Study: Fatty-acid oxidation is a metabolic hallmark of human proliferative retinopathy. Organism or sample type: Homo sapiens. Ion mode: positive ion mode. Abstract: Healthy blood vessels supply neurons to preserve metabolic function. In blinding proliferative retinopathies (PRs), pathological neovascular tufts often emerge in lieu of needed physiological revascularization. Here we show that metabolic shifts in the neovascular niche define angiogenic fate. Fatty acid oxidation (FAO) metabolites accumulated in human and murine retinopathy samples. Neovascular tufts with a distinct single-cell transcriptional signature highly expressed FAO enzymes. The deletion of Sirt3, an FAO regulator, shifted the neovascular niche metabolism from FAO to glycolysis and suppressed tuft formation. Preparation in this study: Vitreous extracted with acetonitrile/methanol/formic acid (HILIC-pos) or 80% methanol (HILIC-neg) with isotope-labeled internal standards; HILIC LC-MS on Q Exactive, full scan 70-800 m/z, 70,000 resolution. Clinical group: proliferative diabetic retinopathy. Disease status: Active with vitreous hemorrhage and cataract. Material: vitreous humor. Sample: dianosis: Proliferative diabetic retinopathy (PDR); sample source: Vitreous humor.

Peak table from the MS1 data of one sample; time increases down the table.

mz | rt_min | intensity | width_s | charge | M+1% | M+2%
204.087 | 5.52 | 1.8e6 | 6 | - | - | -
186.076 | 5.52 | 8.9e5 | 7 | - | - | -
222.097 | 5.52 | 7.4e5 | 6 | 1 | 8 | -
364.121 | 5.52 | 5.2e5 | 2 | 1 | 11 | -
342.139 | 5.52 | 2.4e5 | 3 | - | - | -
358.171 | 5.52 | 2.3e5 | 7 | - | - | -
129.055 | 5.52 | 2.2e5 | 10 | - | - | -
265.118 | 5.52 | 2.2e5 | 2 | - | - | -
490.817 | 5.52 | 2.2e5 | 4 | - | - | -
126.055 | 5.52 | 2.1e5 | 7 | - | - | -
267.155 | 5.52 | 2.1e5 | 6 | - | - | -
114.066 | 5.52 | 2.0e5 | 3 | - | - | -
130.050 | 5.52 | 1.6e5 | 9 | - | - | -
148.060 | 5.52 | 1.4e5 | 9 | - | - | -
152.071 | 5.52 | 1.4e5 | 4 | - | - | -
111.044 | 5.52 | 1.1e5 | 7 | - | - | -
118.065 | 5.53 | 1.6e6 | 27 | - | - | -
214.085 | 5.53 | 2.1e5 | 18 | - | - | -
205.063 | 5.53 | 1.3e5 | 10 | - | - | -
141.000 | 5.54 | 1.8e6 | 16 | - | - | -
206.072 | 5.54 | 1.4e6 | 12 | 1 | 16 | -
291.105 | 5.54 | 6.3e5 | 8 | - | - | -
330.139 | 5.54 | 5.3e5 | 8 | 1 | 13 | -
295.102 | 5.54 | 3.9e5 | 8 | 1 | 15 | -
351.069 | 5.54 | 2.8e5 | 8 | - | - | -
527.403 | 5.54 | 1.7e5 | 4 | 2 | 58 | -
173.128 | 5.54 | 4.3e5 | 4 | 1 | 11 | -
139.042 | 5.54 | 2.2e5 | 6 | - | - | -
189.094 | 5.54 | 1.7e5 | 9 | - | - | -
376.267 | 5.54 | 1.6e5 | 6 | - | - | -
106.050 | 5.54 | 1.6e5 | 7 | - | - | -
288.108 | 5.54 | 1.3e5 | 7 | - | - | -
228.098 | 5.55 | 1.1e5 | 5 | - | - | -
305.087 | 5.57 | 1.5e5 | 10 | - | - | -
327.069 | 5.57 | 1.4e5 | 10 | - | - | -
263.074 | 5.58 | 3.3e5 | 9 | 1 | 13 | -
380.331 | 5.58 | 1.3e5 | 3 | - | - | -
181.053 | 5.60 | 6.7e5 | 5 | 1 | 6 | -
163.042 | 5.60 | 2.9e5 | 6 | - | - | -
136.062 | 5.60 | 1.6e5 | 4 | - | - | -
145.032 | 5.60 | 1.1e5 | 4 | - | - | -
203.035 | 5.61 | 4.4e5 | 5 | 1 | 7 | -
326.378 | 5.61 | 1.9e5 | 5 | - | - | -
214.084 | 5.63 | 1.8e5 | 6 | - | - | -
263.110 | 5.63 | 1.3e5 | 5 | - | - | -
348.326 | 5.64 | 1.2e5 | 4 | - | - | -
349.110 | 5.65 | 3.0e5 | 8 | 1 | 17 | -
367.238 | 5.66 | 6.1e5 | 3 | 1 | 24 | -
141.110 | 5.66 | 1.7e5 | 10 | - | - | -
173.081 | 5.66 | 1.2e5 | 5 | - | - | -
236.201 | 5.66 | 1.2e5 | 4 | - | - | -
360.362 | 5.67 | 1.9e5 | 12 | 1 | 30 | -
99.512 | 5.67 | 1.3e5 | 4 | - | - | -
203.053 | 5.67 | 1.2e5 | 13 | - | - | -
298.347 | 5.68 | 3.9e5 | 5 | 1 | 15 | -
337.248 | 5.68 | 1.4e5 | 4 | - | - | -
158.081 | 5.68 | 1.2e5 | 10 | - | - | -
277.089 | 5.68 | 1.7e6 | 6 | 1 | 7 | 2
275.124 | 5.68 | 1.3e5 | 9 | - | - | -
549.416 | 5.69 | 1.9e5 | 4 | 2 | 60 | -
214.084 | 5.69 | 1.9e5 | 14 | - | - | -
99.080 | 5.71 | 3.3e5 | 14 | - | - | -
585.271 | 5.72 | 1.3e6 | 3 | 1 | 32 | 7
332.331 | 5.72 | 1.1e6 | 6 | 1 | 20 | -
321.144 | 5.72 | 3.7e5 | 3 | 1 | 12 | -
495.155 | 5.72 | 1.9e5 | 6 | 1 | 22 | -
344.220 | 5.72 | 1.7e5 | 3 | - | - | -
257.113 | 5.72 | 1.2e5 | 5 | - | - | -
414.431 | 5.72 | 1.1e5 | 4 | 1 | 41 | -
162.076 | 5.73 | 1.8e6 | 13 | 1 | 6 | 15
417.146 | 5.73 | 1.2e5 | 7 | - | - | -
186.132 | 5.74 | 5.9e5 | 2 | - | - | -
337.180 | 5.74 | 4.6e5 | 8 | - | - | -
270.316 | 5.74 | 1.8e5 | 6 | 1 | 27 | -
237.127 | 5.74 | 1.3e5 | 9 | - | - | -
199.073 | 5.74 | 1.3e5 | 4 | - | - | -
355.190 | 5.75 | 8.1e5 | 7 | 1 | 23 | -
140.038 | 5.75 | 4.7e5 | 5 | - | - | -
319.169 | 5.75 | 2.7e5 | 7 | 1 | 26 | -
471.178 | 5.75 | 2.0e5 | 7 | 1 | 35 | -
167.074 | 5.75 | 2.3e5 | 5 | 1 | 13 | -
186.076 | 5.75 | 1.7e5 | 6 | - | - | -
304.300 | 5.76 | 6.2e5 | 6 | 1 | 24 | -
320.204 | 5.76 | 1.6e5 | 12 | - | - | -
163.096 | 5.76 | 1.3e5 | 12 | - | - | -
338.183 | 5.77 | 1.4e5 | 6 | - | - | -
535.400 | 5.77 | 1.3e5 | 5 | 2 | 81 | -
125.107 | 5.78 | 1.3e6 | 4 | 1 | 8 | -
143.118 | 5.78 | 7.1e5 | 4 | 1 | 8 | -
231.084 | 5.78 | 4.9e5 | 14 | 1 | 11 | -
207.110 | 5.78 | 1.7e5 | 5 | - | - | -
112.050 | 5.79 | 6.0e5 | 4 | - | - | -
209.102 | 5.79 | 4.7e5 | 12 | 1 | 15 | -
89.507 | 5.79 | 4.5e5 | 2 | - | - | -
111.020 | 5.79 | 4.4e5 | 5 | - | - | -
186.981 | 5.79 | 4.3e5 | 5 | - | - | -
97.514 | 5.79 | 1.7e5 | 8 | - | - | -
201.123 | 5.79 | 1.2e5 | 5 | - | - | -
113.964 | 5.80 | 1.9e6 | 5 | 1 | 2 | 3
159.969 | 5.80 | 1.4e6 | 8 | - | - | -
154.990 | 5.80 | 1.2e6 | 4 | 1 | 4 | -
131.930 | 5.80 | 1.1e6 | 4 | - | - | -
223.988 | 5.80 | 8.4e5 | 41 | 1 | 7 | -
97.969 | 5.80 | 6.4e5 | 5 | - | - | -
139.988 | 5.80 | 5.9e5 | 5 | - | - | -
139.963 | 5.80 | 5.4e5 | 6 | - | - | -
181.988 | 5.80 | 4.6e5 | 5 | 1 | 13 | 68
213.983 | 5.80 | 4.2e5 | 6 | - | - | -
175.071 | 5.80 | 3.7e5 | 4 | - | - | -
262.180 | 5.80 | 3.6e5 | 6 | 1 | 21 | -
140.962 | 5.80 | 3.2e5 | 6 | - | - | -
328.915 | 5.80 | 3.1e5 | 4 | - | - | -
133.927 | 5.80 | 3.0e5 | 4 | - | - | -
318.887 | 5.80 | 2.7e5 | 4 | - | - | -
568.119 | 5.80 | 2.6e5 | 7 | 1 | 27 | -
109.022 | 5.80 | 2.2e5 | 8 | - | - | -
328.892 | 5.80 | 1.8e5 | 4 | - | - | -
258.108 | 5.80 | 1.8e5 | 4 | - | - | -
112.018 | 5.80 | 1.7e5 | 6 | - | - | -
308.858 | 5.80 | 1.6e5 | 6 | - | - | -
277.860 | 5.80 | 1.5e5 | 6 | - | - | -
149.940 | 5.80 | 1.5e5 | 6 | - | - | -
99.512 | 5.80 | 1.4e5 | 6 | - | - | -
109.522 | 5.80 | 1.4e5 | 7 | - | - | -
305.899 | 5.80 | 1.1e5 | 6 | - | - | -
111.968 | 5.80 | 1.1e5 | 5 | - | - | -
180.990 | 5.81 | 8.8e5 | 12 | 1 | 6 | 10
287.889 | 5.81 | 6.2e5 | 4 | - | - | -
110.522 | 5.81 | 4.0e5 | 6 | - | - | -
142.959 | 5.81 | 2.4e5 | 5 | 1 | 18 | -
99.014 | 5.81 | 2.1e5 | 3 | - | - | -
200.972 | 5.81 | 1.9e5 | 18 | - | - | -
215.980 | 5.81 | 1.4e5 | 6 | - | - | -
137.000 | 5.81 | 1.2e5 | 9 | - | - | -
262.038 | 5.82 | 9.4e5 | 6 | 1 | 10 | 5
254.160 | 5.82 | 1.5e5 | 15 | - | - | -
368.425 | 5.82 | 1.7e6 | 4 | 1 | 23 | 3
83.060 | 5.82 | 1.4e6 | 8 | - | - | -
165.113 | 5.82 | 5.8e5 | 44 | - | - | -
214.155 | 5.82 | 1.7e5 | 4 | - | - | -
125.986 | 5.83 | 1.8e5 | 51 | - | - | -
224.113 | 5.84 | 1.1e6 | 5 | 1 | 8 | -
296.169 | 5.84 | 2.2e5 | 4 | - | - | -
571.429 | 5.84 | 1.7e5 | 5 | 2 | 67 | -
206.102 | 5.84 | 1.6e5 | 5 | - | - | -
183.069 | 5.84 | 1.5e5 | 5 | - | - | -
214.095 | 5.84 | 1.4e5 | 6 | - | - | -
246.095 | 5.85 | 8.0e5 | 5 | 1 | 9 | -
182.048 | 5.85 | 2.7e5 | 5 | - | - | -
202.216 | 5.86 | 2.2e5 | 3 | - | - | -
256.263 | 5.86 | 1.6e5 | 5 | - | - | -
228.269 | 5.86 | 1.5e5 | 4 | - | - | -
170.092 | 5.87 | 1.2e6 | 2 | - | - | -
340.394 | 5.87 | 2.6e5 | 4 | 1 | 25 | -
214.084 | 5.87 | 1.8e5 | 5 | - | - | -
140.082 | 5.87 | 1.6e5 | 4 | - | - | -
214.085 | 5.88 | 1.4e5 | 6 | - | - | -
245.074 | 5.88 | 1.3e5 | 7 | - | - | -
186.222 | 5.89 | 4.1e5 | 17 | - | - | -
184.064 | 5.89 | 1.8e5 | 5 | - | - | -
288.290 | 5.89 | 1.3e5 | 21 | - | - | -
287.889 | 5.90 | 6.6e5 | 2 | - | - | -
258.279 | 5.90 | 4.4e5 | 4 | 1 | 13 | -
372.243 | 5.90 | 1.7e5 | 4 | 1 | 33 | -
557.414 | 5.90 | 1.6e5 | 7 | 1 | 25 | -
244.206 | 5.90 | 1.4e5 | 3 | - | - | -
430.389 | 5.91 | 5.5e5 | 4 | 1 | 22 | -
242.284 | 5.91 | 3.0e5 | 4 | 1 | 24 | -
233.190 | 5.91 | 2.6e5 | 4 | 1 | 17 | -
214.084 | 5.91 | 1.7e5 | 12 | - | - | -
358.228 | 5.91 | 1.6e5 | 4 | - | - | -
166.086 | 5.92 | 5.7e5 | 4 | 1 | 10 | -
312.362 | 5.92 | 5.1e5 | 4 | 1 | 22 | -
200.237 | 5.92 | 4.7e5 | 4 | 1 | 10 | -
272.258 | 5.93 | 1.8e5 | 4 | - | - | -
112.050 | 5.94 | 1.7e6 | 4 | 1 | 4 | -
118.065 | 5.94 | 1.2e6 | 7 | - | - | -
244.093 | 5.94 | 4.6e5 | 4 | 1 | 11 | -
245.186 | 5.94 | 4.0e5 | 5 | 1 | 13 | -
428.374 | 5.94 | 1.9e5 | 4 | - | - | -
127.039 | 5.94 | 1.4e5 | 9 | - | - | -
89.035 | 5.94 | 1.3e5 | 4 | - | - | -
264.232 | 5.94 | 1.3e5 | 4 | - | - | -
318.300 | 5.94 | 1.2e5 | 7 | - | - | -
266.075 | 5.95 | 2.0e5 | 4 | - | - | -
252.243 | 5.95 | 1.5e5 | 3 | - | - | -
340.260 | 5.96 | 1.7e5 | 5 | 1 | 27 | -
85.028 | 5.96 | 1.5e5 | 9 | - | - | -
145.050 | 5.96 | 1.4e5 | 10 | - | - | -
371.228 | 5.96 | 1.6e6 | 5 | 1 | 17 | -
153.058 | 5.96 | 1.7e5 | 4 | - | - | -
300.165 | 5.97 | 6.7e5 | 6 | - | - | -
402.358 | 5.97 | 4.0e5 | 4 | 1 | 22 | -
284.331 | 5.97 | 2.9e5 | 4 | 1 | 24 | -
293.063 | 5.97 | 1.7e5 | 6 | - | - | -
212.118 | 5.97 | 1.1e5 | 4 | - | - | -
393.210 | 5.97 | 1.1e5 | 4 | - | - | -
230.248 | 5.98 | 1.0e6 | 4 | 1 | 14 | -
231.170 | 5.98 | 9.6e5 | 4 | 1 | 10 | -
593.442 | 5.98 | 1.5e5 | 5 | 2 | 73 | -
184.985 | 5.99 | 1.3e6 | 5 | 1 | 5 | 36
287.889 | 5.99 | 6.2e5 | 3 | - | - | -
111.020 | 5.99 | 4.3e5 | 2 | - | - | -
328.915 | 5.99 | 4.0e5 | 3 | - | - | -
318.887 | 5.99 | 3.6e5 | 3 | - | - | -
224.012 | 5.99 | 3.0e5 | 4 | - | - | -
141.983 | 5.99 | 2.4e5 | 5 | - | - | -
110.522 | 5.99 | 2.4e5 | 3 | - | - | -
109.022 | 5.99 | 1.8e5 | 3 | - | - | -
308.858 | 5.99 | 1.5e5 | 4 | - | - | -
277.860 | 5.99 | 1.3e5 | 4 | - | - | -
137.000 | 5.99 | 1.1e5 | 4 | - | - | -
113.964 | 6.00 | 1.5e6 | 3 | - | - | -
83.060 | 6.00 | 1.4e6 | 23 | - | - | -
154.990 | 6.00 | 1.0e6 | 3 | - | - | -
139.988 | 6.00 | 7.5e5 | 5 | - | - | -
131.930 | 6.00 | 6.7e5 | 3 | - | - | -
97.969 | 6.00 | 5.1e5 | 3 | - | - | -
181.988 | 6.00 | 4.9e5 | 5 | 1 | 10 | 18
89.507 | 6.00 | 3.2e5 | 3 | - | - | -
213.983 | 6.00 | 3.2e5 | 3 | - | - | -
328.892 | 6.00 | 2.6e5 | 3 | - | - | -
133.927 | 6.00 | 1.9e5 | 3 | - | - | -
167.013 | 6.00 | 1.7e5 | 62 | - | - | -
170.961 | 6.00 | 1.4e5 | 5 | - | - | -
145.954 | 6.00 | 1.4e5 | 5 | - | - | -
215.980 | 6.00 | 1.2e5 | 5 | - | - | -
305.900 | 6.00 | 1.2e5 | 6 | - | - | -
142.991 | 6.00 | 1.1e5 | 3 | - | - | -
140.962 | 6.01 | 2.9e5 | 6 | - | - | -
112.018 | 6.01 | 1.9e5 | 6 | - | - | -
214.095 | 6.01 | 1.4e5 | 8 | - | - | -
118.065 | 6.02 | 1.1e6 | 21 | - | - | -
230.140 | 6.02 | 6.5e5 | 79 | - | - | -
152.043 | 6.02 | 1.7e5 | 4 | - | - | -
278.248 | 6.02 | 8.8e5 | 3 | 1 | 19 | -
339.207 | 6.02 | 8.1e5 | 4 | 1 | 21 | -
290.269 | 6.02 | 3.1e5 | 5 | 1 | 18 | -
219.174 | 6.02 | 3.0e5 | 4 | 1 | 17 | -
217.155 | 6.03 | 1.1e6 | 5 | 1 | 10 | -
527.850 | 6.03 | 3.2e5 | 5 | 1 | 30 | -
299.889 | 6.03 | 3.2e5 | 5 | - | - | -
158.961 | 6.03 | 3.0e5 | 4 | - | - | -
303.884 | 6.03 | 2.8e5 | 4 | - | - | -
122.096 | 6.03 | 2.4e5 | 42 | - | - | -
494.812 | 6.03 | 2.3e5 | 4 | - | - | -
490.817 | 6.03 | 1.8e5 | 5 | - | - | -
128.951 | 6.03 | 1.7e5 | 7 | - | - | -
275.889 | 6.03 | 1.7e5 | 4 | - | - | -
244.227 | 6.03 | 1.3e5 | 4 | - | - | -
208.944 | 6.03 | 1.2e5 | 5 | - | - | -
143.959 | 6.04 | 3.9e5 | 5 | - | - | -
486.823 | 6.04 | 2.2e5 | 5 | - | - | -
504.833 | 6.04 | 1.7e5 | 5 | 1 | 31 | -
169.977 | 6.04 | 1.4e5 | 8 | - | - | -
354.932 | 6.04 | 1.2e5 | 5 | - | - | -
287.889 | 6.05 | 4.2e5 | 3 | - | - | -
328.915 | 6.05 | 2.5e5 | 3 | - | - | -
579.427 | 6.05 | 1.8e5 | 13 | 2 | 60 | -
128.018 | 6.06 | 5.3e5 | 2 | - | - | -
169.986 | 6.06 | 3.6e5 | 6 | - | - | -
349.110 | 6.06 | 2.8e5 | 5 | - | - | -
200.201 | 6.06 | 2.1e5 | 4 | - | - | -
294.243 | 6.06 | 1.5e5 | 3 | 1 | 27 | -
140.143 | 6.06 | 1.4e5 | 2 | - | - | -
141.000 | 6.07 | 1.2e6 | 13 | - | - | -
199.063 | 6.07 | 8.7e5 | 5 | 1 | 6 | 7
188.152 | 6.07 | 4.3e5 | 3 | 1 | 9 | -
128.131 | 6.07 | 1.3e5 | 3 | - | - | -
87.055 | 6.08 | 6.1e5 | 12 | - | - | -
261.994 | 6.08 | 1.9e5 | 7 | - | - | -
220.968 | 6.09 | 7.7e5 | 6 | - | - | -
112.050 | 6.09 | 3.6e5 | 4 | - | - | -
295.151 | 6.09 | 1.9e5 | 4 | - | - | -
290.224 | 6.09 | 1.4e5 | 4 | - | - | -
108.011 | 6.09 | 5.4e5 | 4 | - | - | -
251.037 | 6.09 | 2.3e5 | 4 | - | - | -
167.048 | 6.09 | 1.9e5 | 4 | - | - | -
127.021 | 6.09 | 1.5e5 | 4 | - | - | -
221.045 | 6.10 | 7.5e5 | 5 | 1 | 6 | -
182.190 | 6.10 | 7.1e5 | 4 | 1 | 12 | -
263.074 | 6.10 | 5.2e5 | 6 | - | - | -
148.004 | 6.10 | 5.1e5 | 5 | - | - | -
258.108 | 6.10 | 2.5e5 | 4 | - | - | -
360.150 | 6.10 | 2.3e5 | 8 | - | - | -
429.971 | 6.10 | 2.3e5 | 4 | - | - | -
304.956 | 6.10 | 2.1e5 | 5 | - | - | -
251.075 | 6.10 | 1.9e5 | 5 | - | - | -
280.090 | 6.10 | 1.7e5 | 3 | - | - | -
214.084 | 6.10 | 1.6e5 | 14 | - | - | -
316.285 | 6.10 | 1.5e5 | 3 | - | - | -
326.938 | 6.10 | 1.4e5 | 5 | - | - | -
327.207 | 6.10 | 1.4e5 | 3 | - | - | -
451.952 | 6.10 | 1.3e5 | 4 | - | - | -
381.079 | 6.11 | 2.8e5 | 4 | 1 | 15 | -
307.100 | 6.11 | 2.2e5 | 5 | - | - | -
311.037 | 6.11 | 1.9e5 | 7 | - | - | -
157.170 | 6.11 | 1.2e5 | 17 | - | - | -
171.149 | 6.12 | 1.8e6 | 8 | - | - | -
203.052 | 6.12 | 1.6e6 | 2 | - | - | -
327.337 | 6.12 | 2.5e5 | 4 | - | - | -
615.455 | 6.12 | 1.6e5 | 5 | 2 | 63 | -
110.020 | 6.13 | 1.7e6 | 5 | - | - | -
113.964 | 6.13 | 1.2e6 | 4 | - | - | -
228.269 | 6.13 | 9.6e5 | 3 | 1 | 18 | -
287.889 | 6.13 | 5.2e5 | 2 | - | - | -
97.969 | 6.13 | 4.7e5 | 4 | - | - | -
328.915 | 6.13 | 3.1e5 | 5 | - | - | -
140.996 | 6.13 | 2.6e5 | 4 | - | - | -
184.986 | 6.14 | 8.0e5 | 4 | - | - | -
186.981 | 6.14 | 2.9e5 | 4 | - | - | -
200.092 | 6.14 | 2.7e5 | 4 | - | - | -
467.137 | 6.14 | 2.4e5 | 7 | 1 | 21 | -
325.113 | 6.14 | 1.8e5 | 7 | - | - | -
300.290 | 6.14 | 1.8e5 | 4 | - | - | -
140.071 | 6.15 | 4.9e5 | 3 | - | - | -
364.121 | 6.15 | 2.7e5 | 3 | - | - | -
166.086 | 6.15 | 2.6e5 | 4 | - | - | -
89.507 | 6.15 | 1.7e5 | 3 | - | - | -
172.956 | 6.16 | 1.4e6 | 4 | 1 | 4 | 32
87.055 | 6.16 | 6.0e5 | 9 | - | - | -
131.930 | 6.16 | 4.8e5 | 4 | - | - | -
205.068 | 6.16 | 3.4e5 | 19 | - | - | -
213.983 | 6.16 | 1.6e5 | 7 | - | - | -
187.079 | 6.16 | 1.4e5 | 5 | - | - | -
215.089 | 6.16 | 1.3e5 | 12 | - | - | -
133.927 | 6.16 | 1.1e5 | 7 | - | - | -
103.956 | 6.16 | 5.3e5 | 6 | - | - | -
110.522 | 6.16 | 1.3e5 | 4 | - | - | -
215.139 | 6.16 | 1.2e5 | 5 | - | - | -
421.947 | 6.16 | 1.1e5 | 2 | - | - | -
244.079 | 6.18 | 6.0e5 | 5 | - | - | -
585.271 | 6.18 | 1.2e5 | 4 | 1 | 32 | -
275.009 | 6.19 | 3.8e5 | 6 | - | - | -
601.440 | 6.19 | 1.6e5 | 11 | 2 | 86 | -
124.087 | 6.20 | 1.7e6 | 29 | - | - | -
299.306 | 6.20 | 5.3e5 | 3 | 1 | 18 | -
224.113 | 6.20 | 1.8e5 | 6 | - | - | -
171.149 | 6.21 | 1.8e6 | 7 | - | - | -
103.956 | 6.21 | 1.0e6 | 5 | - | - | -
127.073 | 6.21 | 7.6e5 | 4 | - | - | -
121.966 | 6.21 | 6.8e5 | 7 | - | - | -
123.964 | 6.21 | 3.5e5 | 6 | - | - | -
244.227 | 6.21 | 2.0e5 | 4 | - | - | -
494.812 | 6.21 | 1.5e5 | 3 | - | - | -
86.060 | 6.22 | 1.8e6 | 4 | 1 | 5 | -
150.058 | 6.22 | 1.6e6 | 4 | 1 | 5 | 4
187.144 | 6.22 | 1.2e6 | 3 | 1 | 8 | -
189.123 | 6.22 | 1.8e5 | 4 | - | - | -
158.190 | 6.22 | 1.2e5 | 4 | - | - | -
101.071 | 6.23 | 8.5e5 | 17 | - | - | -
142.097 | 6.23 | 3.0e5 | 97 | - | - | -
111.020 | 6.23 | 2.6e5 | 4 | - | - | -
171.993 | 6.23 | 2.1e5 | 7 | - | - | -
132.048 | 6.23 | 2.0e5 | 4 | - | - | -
130.966 | 6.23 | 1.7e5 | 4 | - | - | -
145.979 | 6.23 | 1.2e5 | 7 | - | - | -
246.095 | 6.23 | 1.6e6 | 7 | 1 | 9 | -
141.000 | 6.23 | 1.0e6 | 2 | - | - | -
105.954 | 6.23 | 4.6e5 | 7 | - | - | -
327.207 | 6.23 | 1.7e5 | 4 | - | - | -
295.151 | 6.24 | 3.1e5 | 4 | - | - | -
293.084 | 6.24 | 2.5e5 | 10 | - | - | -
267.171 | 6.25 | 2.2e5 | 4 | 1 | 25 | -
262.091 | 6.25 | 2.1e5 | 4 | - | - | -
187.999 | 6.25 | 1.2e5 | 8 | - | - | -
415.254 | 6.26 | 6.0e5 | 4 | 1 | 17 | -
272.186 | 6.26 | 2.5e5 | 3 | 1 | 19 | -
272.258 | 6.26 | 2.5e5 | 3 | 1 | 19 | -
269.188 | 6.26 | 1.5e5 | 4 | - | - | -
112.050 | 6.27 | 1.1e6 | 4 | 1 | 5 | -
134.032 | 6.27 | 5.9e5 | 4 | - | - | -
114.066 | 6.27 | 3.2e5 | 4 | - | - | -
125.986 | 6.27 | 2.0e5 | 14 | - | - | -
205.079 | 6.27 | 1.6e5 | 11 | - | - | -
637.468 | 6.27 | 1.6e5 | 5 | 2 | 64 | -
305.158 | 6.28 | 4.3e5 | 24 | - | - | -
139.988 | 6.28 | 1.6e5 | 2 | - | - | -
271.274 | 6.29 | 1.4e6 | 4 | 1 | 19 | -
205.050 | 6.29 | 5.4e5 | 4 | - | - | -
267.077 | 6.29 | 2.3e5 | 5 | - | - | -
217.107 | 6.30 | 6.0e5 | 4 | - | - | -
86.095 | 6.30 | 5.6e5 | 5 | - | - | -
341.353 | 6.30 | 4.0e5 | 3 | 1 | 24 | -
236.188 | 6.30 | 3.0e5 | 3 | - | - | -
183.069 | 6.30 | 2.5e5 | 4 | - | - | -
623.453 | 6.30 | 2.1e5 | 9 | 2 | 93 | -
338.129 | 6.30 | 1.9e5 | 4 | - | - | -
236.941 | 6.30 | 1.9e5 | 2 | - | - | -
157.134 | 6.30 | 1.7e5 | 19 | - | - | -
234.173 | 6.30 | 1.5e5 | 4 | - | - | -
235.591 | 6.31 | 1.3e6 | 4 | 1 | 15 | -
86.095 | 6.31 | 1.0e6 | 2 | 1 | 14 | -
234.773 | 6.31 | 8.4e5 | 4 | 2 | 47 | -
233.438 | 6.31 | 4.2e5 | 2 | - | - | -
257.162 | 6.31 | 3.8e5 | 3 | - | - | -
234.769 | 6.31 | 3.0e5 | 4 | 3 | 27 | -
236.938 | 6.31 | 1.7e5 | 6 | - | - | -
128.107 | 6.32 | 2.3e5 | 3 | - | - | -
215.089 | 6.32 | 1.6e5 | 4 | - | - | -
